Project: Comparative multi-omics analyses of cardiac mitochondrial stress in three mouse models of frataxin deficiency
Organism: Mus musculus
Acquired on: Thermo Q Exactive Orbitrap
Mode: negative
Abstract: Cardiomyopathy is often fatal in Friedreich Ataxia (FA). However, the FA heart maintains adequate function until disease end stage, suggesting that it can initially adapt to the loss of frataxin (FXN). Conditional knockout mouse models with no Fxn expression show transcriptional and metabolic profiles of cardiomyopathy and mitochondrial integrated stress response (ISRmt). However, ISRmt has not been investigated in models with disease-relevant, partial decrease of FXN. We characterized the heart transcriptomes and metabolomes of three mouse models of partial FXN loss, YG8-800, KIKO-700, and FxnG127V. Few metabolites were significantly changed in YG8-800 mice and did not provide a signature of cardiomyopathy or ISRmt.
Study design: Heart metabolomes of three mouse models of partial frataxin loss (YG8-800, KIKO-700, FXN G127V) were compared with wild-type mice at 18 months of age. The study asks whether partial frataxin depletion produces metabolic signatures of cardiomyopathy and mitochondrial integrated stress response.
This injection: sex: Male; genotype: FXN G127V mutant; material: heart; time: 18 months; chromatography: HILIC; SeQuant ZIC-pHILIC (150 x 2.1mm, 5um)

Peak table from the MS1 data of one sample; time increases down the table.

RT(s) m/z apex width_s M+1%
142 121.041 2.7e4 5 -
142 272.096 2.5e4 8 -
142 183.041 1.7e4 75 -
142 431.047 1.2e4 13 -
142 231.943 1.2e4 18 -
143 162.982 5.1e4 9 -
143 183.139 2.5e4 13 -
143 118.992 2.3e4 9 -
143 395.089 1.4e4 14 -
143 118.030 1.3e4 18 -
145 109.001 4.2e4 12 -
145 122.061 1.2e4 9 -
145 147.946 1.2e4 26 -
146 320.042 9.5e4 10 -
146 253.144 3.1e4 22 -
146 260.096 2.2e4 9 -
146 291.027 1.3e4 11 -
146 150.886 1.2e4 12 -
147 185.118 6.7e4 12 -
147 148.952 4.1e4 9 -
147 211.134 3.5e4 13 -
147 225.007 1.7e4 9 -
147 115.023 1.5e4 31 -
147 229.144 1.5e4 21 -
147 212.056 1.4e4 29 -
149 215.129 1.9e4 8 -
149 227.041 1.6e4 8 -
149 179.902 1.5e4 45 -
149 74.962 1.4e4 34 -
150 321.044 2.9e4 12 -
150 121.041 2.9e4 8 -
150 169.123 2.8e4 13 -
150 150.002 2.8e4 130 -
150 112.023 2.3e4 17 -
150 152.071 2.2e4 81 -
150 167.107 2.1e4 8 -
150 177.905 2.0e4 156 -
150 126.970 1.9e4 164 -
150 209.056 1.7e4 188 -
150 303.037 1.7e4 89 -
150 217.144 1.2e4 5 -
150 116.043 1.2e4 38 -
151 144.045 7.6e4 12 -
151 167.837 1.7e4 20 -
151 107.008 1.3e4 12 -
153 173.118 6.9e4 11 -
153 273.171 5.9e4 9 -
153 112.048 2.5e4 220 -
153 204.924 2.0e4 50 -
153 152.883 1.6e4 24 -
153 160.025 1.2e4 7 -
154 251.088 3.0e4 9 -
154 183.102 2.7e4 8 -
154 184.938 2.2e4 170 -
154 191.108 2.1e4 14 -
154 167.021 2.0e4 46 -
154 177.048 1.6e4 9 -
154 125.900 1.5e4 17 -
154 171.114 1.4e4 5 -
155 112.988 2.3e4 11 -
155 156.965 1.5e4 34 -
157 155.107 2.7e4 18 -
157 231.135 2.5e4 7 -
157 195.030 2.0e4 33 -
157 148.999 1.5e4 30 -
157 106.041 1.4e4 22 -
157 132.900 1.2e4 11 -
157 205.062 1.2e4 12 -
158 154.025 4.2e4 8 -
158 109.000 3.9e4 29 -
158 199.134 2.3e4 43 -
158 497.167 1.7e4 16 -
158 164.046 1.4e4 22 -
158 110.044 1.2e4 14 -
159 221.082 2.8e4 9 -
159 177.048 2.0e4 7 -
159 213.067 1.8e4 128 -
159 171.077 1.3e4 13 -
159 195.077 1.2e4 12 -
159 132.057 1.2e4 22 -
159 269.212 1.1e4 13 -
159 127.998 1.1e4 12 -
160 150.001 1.0e5 255 -
160 201.113 9.8e4 9 -
160 138.031 5.0e4 177 -
160 244.065 3.2e4 8 -
160 128.040 2.4e4 18 -
160 329.190 1.7e4 8 -
160 195.066 1.5e4 9 -
160 151.021 1.5e4 45 -
160 193.014 1.2e4 13 -
162 248.080 1.0e5 21 33
162 177.092 2.4e4 16 -
162 187.072 1.3e4 12 -
163 225.113 1.5e4 5 -
163 122.061 1.4e4 20 -
164 244.965 4.3e4 8 -
164 288.091 1.9e4 9 -
164 107.050 1.9e4 9 -
166 202.091 2.7e4 9 -
166 183.004 1.8e4 7 -
166 246.962 1.7e4 7 -
167 112.048 2.1e4 87 -
167 128.040 2.0e4 25 -
167 177.048 1.8e4 20 -
167 177.034 1.6e4 50 -
167 239.067 1.4e4 14 -
167 148.010 1.4e4 11 -
167 150.886 1.3e4 15 -
167 427.053 1.2e4 13 -
168 154.025 4.5e4 151 -
168 141.092 3.1e4 30 -
168 154.022 2.8e4 8 -
168 242.007 2.4e4 7 -
168 214.988 2.2e4 7 -
168 213.026 1.8e4 5 -
168 136.051 1.4e4 135 -
168 128.018 1.1e4 15 -
170 112.023 2.3e4 20 -
170 125.061 1.7e4 61 -
170 171.077 1.2e4 25 -
170 131.967 1.2e4 8 -
170 104.043 1.2e4 20 -
171 107.025 2.1e4 92 -
171 152.883 1.4e4 5 -
171 112.012 1.3e4 33 -
172 163.076 7.6e4 8 -
172 236.096 3.1e4 5 -
172 253.144 2.4e4 8 -
172 166.062 1.4e4 49 -
172 125.044 1.4e4 115 -
172 207.030 1.1e4 13 -
174 256.101 1.8e4 9 -
174 199.072 1.5e4 76 -
175 245.139 8.7e4 7 -
175 187.097 6.6e4 12 -
175 241.072 6.4e4 19 -
175 200.129 4.4e4 7 -
175 230.049 3.7e4 5 -
175 144.992 2.3e4 17 -
175 128.040 1.9e4 23 -
175 177.048 1.8e4 15 -
175 138.039 1.2e4 19 -
176 171.102 9.7e4 32 -
176 190.108 4.5e4 7 -
176 229.144 3.0e4 8 -
176 234.064 2.7e4 7 -
176 225.113 2.1e4 8 -
176 232.082 1.9e4 15 -
176 205.025 1.7e4 150 -
176 198.113 1.6e4 5 -
176 203.046 1.5e4 75 -
176 212.056 1.1e4 19 -
176 193.025 1.1e4 15 -
178 188.039 6.7e4 4 -
178 169.087 5.9e4 8 -
178 109.001 3.8e4 25 -
178 512.268 3.5e4 7 -
178 186.113 3.3e4 5 -
178 187.134 2.8e4 8 -
178 465.285 2.7e4 5 -
178 199.097 2.1e4 53 -
178 149.947 1.9e4 23 -
178 203.002 1.8e4 7 -
178 211.097 1.8e4 16 -
178 107.956 1.7e4 67 -
178 227.056 1.6e4 8 -
178 132.038 1.4e4 138 -
178 213.113 1.4e4 28 -
178 205.071 1.4e4 32 -
178 167.837 1.3e4 7 -
178 291.027 1.3e4 34 -
178 186.077 1.3e4 12 -
178 147.946 1.2e4 33 -
179 145.087 1.2e5 5 -
179 185.028 7.0e4 8 -
179 148.040 4.9e4 15 -
179 175.097 2.4e4 4 -
179 146.013 1.9e4 17 -
180 207.012 9.9e4 8 -
180 122.072 9.7e4 9 -
180 228.160 4.5e4 8 -
180 211.134 2.1e4 13 -
180 125.900 1.7e4 50 -
180 269.248 1.4e4 19 -
182 140.071 1.7e4 195 -
182 199.061 1.4e4 29 -
182 141.011 1.3e4 19 -
183 204.970 1.9e4 49 -
183 204.000 1.5e4 21 -
184 109.000 3.6e4 20 -
184 232.065 3.2e4 15 -
184 150.004 2.2e4 138 -
184 108.997 1.5e4 17 -
184 137.010 1.5e4 19 -
184 157.033 1.5e4 108 -
184 253.093 1.3e4 59 -
184 195.933 1.2e4 9 -
186 112.980 2.7e4 13 -
186 112.023 2.4e4 30 -
